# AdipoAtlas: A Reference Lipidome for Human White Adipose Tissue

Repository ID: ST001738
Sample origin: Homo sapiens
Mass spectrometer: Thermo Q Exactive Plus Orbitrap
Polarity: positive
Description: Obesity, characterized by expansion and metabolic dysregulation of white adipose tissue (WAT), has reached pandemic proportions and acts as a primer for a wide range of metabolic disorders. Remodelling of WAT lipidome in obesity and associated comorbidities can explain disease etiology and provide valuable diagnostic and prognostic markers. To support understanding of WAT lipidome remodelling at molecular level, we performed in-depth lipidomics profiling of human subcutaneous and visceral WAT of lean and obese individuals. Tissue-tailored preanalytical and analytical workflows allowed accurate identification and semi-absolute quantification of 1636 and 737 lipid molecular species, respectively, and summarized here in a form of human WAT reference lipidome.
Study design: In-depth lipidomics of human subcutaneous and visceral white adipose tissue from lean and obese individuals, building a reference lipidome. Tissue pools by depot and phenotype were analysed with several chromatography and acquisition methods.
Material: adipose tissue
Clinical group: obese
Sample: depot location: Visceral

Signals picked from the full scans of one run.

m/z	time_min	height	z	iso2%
102.128	20.24	9.8e7	-	-
100.076	20.26	3.8e6	-	-
927.740	20.26	2.8e6	-	-
103.132	20.27	7.7e6	-	-
950.807	20.27	3.0e6	-	-
948.801	20.28	1.2e7	-	-
216.085	20.29	1.2e7	-	-
141.000	20.29	7.0e6	-	-
144.982	20.29	6.4e6	-	-
214.085	20.30	1.9e6	-	-
949.804	20.30	8.2e6	-	-
144.982	20.31	6.6e6	-	-
100.076	20.31	3.9e6	-	-
146.980	20.31	3.1e6	1	-
215.089	20.34	2.1e6	-	-
158.027	20.35	2.0e7	-	-
782.723	20.36	9.6e6	1	-
141.000	20.36	6.4e6	-	-
103.132	20.37	7.6e6	-	-
100.076	20.38	3.4e6	-	-
894.702	20.39	6.4e6	-	-
102.128	20.41	8.8e7	1	-
158.027	20.41	2.1e7	-	-
214.084	20.41	2.0e6	-	-
877.725	20.42	3.0e7	1	20
893.699	20.42	1.0e7	-	-
141.000	20.42	6.3e6	-	-
215.089	20.43	2.0e6	-	-
895.707	20.43	2.0e6	1	-
100.076	20.44	4.0e6	-	-
917.664	20.45	2.0e6	1	50
808.738	20.46	4.0e7	1	16
873.729	20.46	2.7e6	-	-
102.128	20.49	7.5e7	-	-
100.087	20.51	3.2e6	-	-
158.027	20.52	1.9e7	-	-
102.128	20.53	6.8e7	-	-
898.832	20.56	2.3e6	1	-
100.087	20.57	4.3e6	-	-
102.128	20.58	7.5e7	-	-
903.740	20.58	1.8e7	-	-
834.754	20.61	7.1e7	1	17
214.085	20.61	1.9e6	-	-
158.027	20.65	2.0e7	1	-
103.132	20.65	6.3e6	-	-
215.089	20.65	2.1e6	-	-
100.087	20.67	3.2e6	-	-
872.814	20.67	3.1e6	1	-
102.128	20.68	8.2e7	-	-
158.027	20.72	2.1e7	-	-
100.076	20.73	3.5e6	-	-
141.000	20.75	6.1e6	-	-
102.128	20.75	8.7e7	-	-
910.785	20.77	3.3e6	1	-
158.027	20.79	1.9e7	-	-
100.087	20.79	3.1e6	-	-
102.128	20.80	9.1e7	-	-
898.832	20.80	1.9e6	1	-
144.982	20.81	5.3e6	-	-
100.087	20.81	3.1e6	-	-
102.128	20.82	9.6e7	-	-
158.027	20.83	1.9e7	1	-
102.128	20.84	9.5e7	-	-
141.000	20.84	6.6e6	-	-
919.714	20.86	6.7e6	1	24
904.744	20.87	1.1e7	1	-
102.128	20.88	9.9e7	-	-
102.128	20.89	9.9e7	-	-
100.076	20.89	3.6e6	-	-
144.982	20.90	6.6e6	-	-
102.128	20.92	9.9e7	-	-
215.089	20.93	2.1e6	-	-
214.084	20.93	2.0e6	-	-
158.027	20.94	2.1e7	-	-
146.980	20.94	3.0e6	-	-
100.076	20.95	4.0e6	-	-
839.709	20.95	2.9e6	1	-
159.011	20.95	2.0e6	1	-
214.084	20.97	1.9e6	-	-
158.027	20.99	2.2e7	-	-
141.000	20.99	6.5e6	1	-
103.956	20.99	2.1e6	-	-
214.084	21.00	2.2e6	-	-
215.089	21.01	1.9e6	-	-
866.728	21.05	4.7e6	-	-
102.530	21.06	2.2e6	-	-
896.770	21.07	1.7e7	1	-
881.699	21.07	2.7e6	-	-
865.725	21.08	7.8e6	-	-
927.810	21.11	2.5e6	-	-
102.754	21.12	2.3e6	-	-
158.027	21.13	2.3e7	1	1
922.785	21.14	7.3e7	1	-
141.000	21.14	7.1e6	-	-
102.530	21.14	3.4e6	3	-
948.801	21.15	1.7e7	1	-
927.740	21.15	6.8e6	1	-
102.642	21.15	2.2e6	-	-
149.023	21.16	2.2e6	-	-
886.785	21.19	4.6e7	1	19
950.807	21.19	4.0e6	-	-
891.741	21.19	4.0e6	-	-
943.714	21.19	2.3e6	-	-
144.982	21.22	7.3e6	-	-
100.076	21.23	4.0e6	-	-
214.084	21.24	2.1e6	-	-
141.000	21.25	7.0e6	-	-
149.023	21.25	2.2e6	-	-
892.744	21.26	2.4e6	-	-
100.076	21.28	3.6e6	-	-
103.956	21.28	2.0e6	-	-
216.085	21.29	1.3e7	-	-
103.132	21.29	9.1e6	-	-
215.089	21.29	2.2e6	-	-
214.085	21.29	2.0e6	-	-
144.982	21.31	7.6e6	-	-
929.757	21.32	5.2e6	1	23
100.076	21.32	3.6e6	-	-
146.980	21.32	3.6e6	-	-
103.956	21.32	1.9e6	-	-
214.095	21.33	2.4e6	1	-
158.027	21.34	2.3e7	1	-
141.000	21.34	7.4e6	1	-
945.731	21.34	2.4e6	1	28
214.084	21.34	2.0e6	-	-
100.076	21.35	3.6e6	-	-
802.697	21.39	4.6e6	-	-
100.076	21.40	3.8e6	-	-
144.982	21.42	8.2e6	1	41
817.668	21.42	3.2e6	1	15
801.694	21.43	8.8e6	-	-
141.000	21.43	6.3e6	-	-
103.956	21.43	1.9e6	-	-
103.132	21.45	7.0e6	-	-
158.027	21.47	1.8e7	-	-
843.683	21.49	7.9e6	1	17
523.472	21.50	7.1e6	1	9
827.709	21.51	2.1e7	1	18
205.686	21.53	2.7e6	2	-
823.798	21.55	3.3e6	-	-
822.722	21.56	4.4e6	-	-
577.519	21.56	2.9e6	-	-
822.787	21.57	3.4e6	1	-
549.488	21.58	7.9e6	1	-
158.027	21.61	1.4e7	-	-
849.815	21.61	3.4e6	1	-
912.800	21.64	2.6e6	-	-
853.725	21.64	2.2e7	1	18
848.727	21.66	7.0e6	1	-
869.699	21.66	6.1e6	1	-
848.736	21.66	4.9e6	-	-
848.715	21.66	3.1e6	1	-
851.779	21.70	5.5e7	1	-
212.190	21.70	3.4e6	-	-
158.027	21.71	1.4e7	-	-
874.829	21.73	3.0e6	-	-
575.503	21.76	5.1e6	1	-
875.833	21.77	2.3e6	-	-
158.027	21.77	1.6e7	-	-
874.830	21.80	3.5e6	-	-
215.089	21.81	1.9e6	-	-
848.735	21.82	2.9e6	-	-
875.743	21.83	2.5e6	-	-
102.866	21.86	2.5e6	-	-
924.801	21.87	9.2e7	-	-
102.754	21.87	4.2e6	-	-
929.755	21.88	4.0e6	1	28
144.982	21.89	4.9e6	-	-
925.804	21.90	6.1e7	1	8
102.866	21.90	2.7e6	-	-
158.027	21.90	1.7e7	-	-
848.812	21.91	4.0e6	1	-
875.833	21.91	1.9e6	-	-
141.000	21.92	5.9e6	-	-
103.131	21.95	4.4e6	-	-
158.027	21.96	1.9e7	-	-
950.816	21.97	1.9e7	1	24
144.982	21.97	4.7e6	-	-
848.811	22.01	3.6e6	-	-
848.735	22.01	2.2e6	-	-
874.829	22.02	5.0e6	-	-
218.694	22.03	2.4e6	-	-
810.754	22.04	4.4e6	1	-
875.830	22.04	3.6e6	-	-
895.714	22.07	6.0e6	-	-
874.829	22.09	8.0e6	-	-
100.087	22.09	8.8e6	-	-
881.747	22.09	6.0e6	-	-
100.087	22.09	2.9e6	-	-
919.679	22.09	2.3e6	1	-
102.128	22.10	2.0e7	-	-
874.842	22.11	4.0e6	1	-
879.740	22.13	3.3e7	1	-
857.760	22.13	2.6e6	-	-
218.694	22.14	4.1e6	-	-
218.945	22.14	2.4e6	-	-
875.731	22.15	2.2e6	-	-
100.199	22.16	1.7e7	-	-
100.198	22.16	6.2e6	-	-
874.830	22.17	1.2e7	1	21
